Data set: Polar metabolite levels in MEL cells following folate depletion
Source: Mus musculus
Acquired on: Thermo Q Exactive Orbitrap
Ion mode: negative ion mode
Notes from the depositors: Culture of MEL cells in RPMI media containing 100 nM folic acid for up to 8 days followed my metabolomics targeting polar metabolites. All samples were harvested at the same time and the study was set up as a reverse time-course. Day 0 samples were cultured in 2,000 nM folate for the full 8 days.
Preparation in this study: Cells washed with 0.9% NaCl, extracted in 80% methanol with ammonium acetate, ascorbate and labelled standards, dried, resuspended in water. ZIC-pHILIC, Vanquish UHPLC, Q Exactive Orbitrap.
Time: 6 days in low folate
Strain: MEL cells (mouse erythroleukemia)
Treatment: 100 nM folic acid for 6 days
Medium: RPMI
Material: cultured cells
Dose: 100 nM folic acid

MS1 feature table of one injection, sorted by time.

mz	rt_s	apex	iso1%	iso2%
808.606	207	2.8e4	-	-
129.024	207	2.5e4	-	-
298.157	208	6.9e4	-	-
183.067	208	4.4e4	-	-
152.987	208	3.6e4	-	-
135.057	208	3.2e4	-	-
238.073	208	3.0e4	-	-
132.049	208	2.5e4	-	-
297.918	208	2.4e4	-	-
169.000	208	2.4e4	-	-
342.168	208	2.4e4	-	-
114.937	209	1.6e5	-	-
174.017	209	6.9e4	-	-
220.029	209	5.9e4	-	-
153.067	209	3.5e4	-	-
276.019	209	2.9e4	-	-
83.025	209	2.6e4	-	-
130.932	211	1.5e5	-	-
133.042	211	2.7e4	-	-
227.166	211	2.6e4	-	-
241.073	211	2.4e4	-	-
145.051	212	1.5e5	-	-
206.950	212	6.6e4	-	-
220.888	212	3.3e4	-	-
260.929	212	3.2e4	-	-
156.952	212	3.2e4	-	-
279.125	212	2.8e4	-	-
280.237	212	2.6e4	-	-
168.031	212	2.6e4	-	-
166.015	212	2.6e4	-	-
132.868	214	3.9e4	-	-
275.168	214	2.9e4	-	-
255.089	215	2.8e5	15	-
249.050	215	2.4e5	12	-
204.034	215	2.8e4	-	-
208.066	215	2.6e4	-	-
232.925	217	4.2e5	-	-
98.025	217	1.8e5	-	-
311.051	217	9.8e4	-	-
138.056	217	6.7e4	-	-
112.017	217	3.0e4	-	-
401.085	217	2.8e4	-	-
310.176	217	2.4e4	-	-
116.929	218	4.6e5	-	-
96.978	218	4.2e5	-	-
290.064	218	4.1e5	14	-
263.045	218	2.8e5	-	-
281.090	218	7.0e4	-	-
144.067	218	4.0e4	-	-
293.040	218	3.6e4	-	-
244.048	218	3.5e4	-	-
231.136	218	3.3e4	-	-
203.020	218	3.0e4	-	-
212.021	218	2.7e4	-	-
237.150	218	2.6e4	-	-
268.237	218	2.5e4	-	-
150.002	218	2.5e4	-	-
129.039	218	2.5e4	-	-
184.062	218	2.4e4	-	-
289.043	220	5.9e4	-	-
190.049	220	3.8e4	-	-
201.029	220	3.1e4	-	-
82.954	220	3.0e4	-	-
129.024	220	3.0e4	-	-
265.024	220	3.0e4	-	-
238.010	220	2.8e4	-	-
124.052	220	2.8e4	-	-
137.036	221	1.3e5	-	-
265.042	221	8.4e4	-	-
228.071	221	5.3e4	-	-
204.089	221	3.9e4	-	-
101.989	221	3.9e4	-	-
148.953	221	2.6e4	-	-
82.030	221	2.6e4	-	-
234.151	221	2.5e4	-	-
150.056	223	1.4e5	-	-
159.067	223	1.3e5	-	-
138.988	223	5.4e4	-	-
227.141	223	4.8e4	-	-
191.083	224	1.4e5	-	-
117.929	224	6.5e4	-	-
125.901	224	4.7e4	-	-
248.081	224	4.7e4	-	-
310.879	224	3.2e4	-	-
239.093	224	2.8e4	-	-
166.052	226	1.4e5	-	-
177.023	226	1.1e5	-	-
239.079	226	7.0e4	-	-
133.015	226	6.3e4	-	-
250.948	226	6.1e4	-	-
127.040	226	4.1e4	-	-
128.045	227	2.4e4	-	-
96.978	229	4.2e5	-	-
349.243	229	4.4e4	-	-
310.903	230	2.4e5	-	-
154.948	230	2.3e5	-	-
370.870	230	2.2e5	-	-
194.940	230	2.2e5	-	-
173.958	230	1.6e5	-	-
292.892	230	1.5e5	-	-
233.925	230	8.2e4	-	-
174.955	230	8.2e4	-	-
227.130	230	2.9e4	-	-
227.166	230	2.5e4	-	-
323.151	230	2.3e4	-	-
133.992	231	7.3e4	-	-
118.958	231	5.1e4	-	-
289.094	231	2.5e4	-	-
192.034	233	6.1e4	-	-
220.179	233	2.8e4	-	-
297.918	233	2.7e4	-	-
353.344	233	2.4e4	-	-
116.983	233	2.4e4	-	-
278.185	234	2.7e4	-	-
156.067	236	5.3e4	-	-
140.072	236	2.9e4	-	-
319.900	236	2.6e4	-	-
125.900	237	5.1e4	-	-
276.932	237	4.8e4	-	-
151.040	237	2.7e4	-	-
185.010	239	1.2e5	-	-
395.391	239	2.6e4	-	-
96.978	240	4.8e5	-	-
320.897	240	7.1e4	-	-
140.036	240	4.4e4	-	-
139.976	240	4.2e4	-	-
252.088	240	3.1e4	-	-
134.865	240	2.8e4	-	-
310.903	242	1.2e5	-	-
204.067	242	1.2e5	-	-
370.870	242	1.1e5	-	-
272.126	242	4.5e4	-	-
148.026	242	3.0e4	-	-
222.916	242	2.8e4	-	-
115.040	243	3.6e5	-	-
307.156	243	3.4e4	-	-
127.004	245	4.1e4	-	-
257.982	245	3.2e4	-	-
344.148	245	2.6e4	-	-
162.023	245	2.5e4	-	-
297.281	245	2.4e4	-	-
225.089	246	3.4e4	-	-
360.889	246	3.2e4	-	-
314.031	248	8.5e4	-	-
85.005	248	5.4e4	-	-
212.003	248	4.6e4	-	-
142.981	248	2.4e4	-	-
245.031	249	1.0e5	-	-
132.930	249	6.2e4	-	-
249.064	249	5.1e4	-	-
308.297	249	2.7e4	-	-
270.216	249	2.5e4	-	-
132.013	251	4.6e5	-	-
201.089	251	2.2e5	9	-
126.056	251	4.1e4	-	-
107.934	251	3.4e4	-	-
339.328	251	3.3e4	-	-
299.150	251	2.5e4	-	-
109.942	252	4.7e4	-	-
129.025	252	4.3e4	-	-
262.130	252	3.9e4	-	-
179.035	252	3.5e4	-	-
765.534	252	3.0e4	-	-
177.093	252	2.6e4	-	-
186.078	252	2.4e4	-	-
328.926	252	2.4e4	-	-
103.004	253	3.3e5	-	-
87.009	253	3.2e5	-	-
232.925	253	2.8e5	-	-
298.914	253	1.0e5	-	-
103.040	253	9.5e4	-	-
394.966	253	5.8e4	-	-
256.094	253	4.5e4	-	-
294.905	253	3.4e4	-	-
150.042	255	6.1e4	-	-
265.036	255	4.0e4	-	-
180.016	255	3.5e4	-	-
145.984	255	3.4e4	-	-
323.151	255	2.6e4	-	-
270.253	256	6.7e4	-	-
217.120	256	6.1e4	-	-
314.137	256	3.6e4	-	-
258.146	256	3.4e4	-	-
134.062	258	1.3e5	-	-
94.956	258	3.5e4	-	-
297.918	258	3.3e4	-	-
258.922	259	1.1e5	-	-
187.109	259	6.0e4	-	-
307.196	259	5.2e4	-	-
95.012	259	4.3e4	-	-
262.068	259	3.9e4	-	-
141.067	259	3.1e4	-	-
181.088	259	3.0e4	-	-
220.029	259	2.9e4	-	-
462.193	261	6.0e4	-	-
213.150	261	3.9e4	-	-
227.130	261	3.6e4	-	-
81.046	261	3.1e4	-	-
272.884	261	2.9e4	-	-
116.929	262	4.6e5	-	-
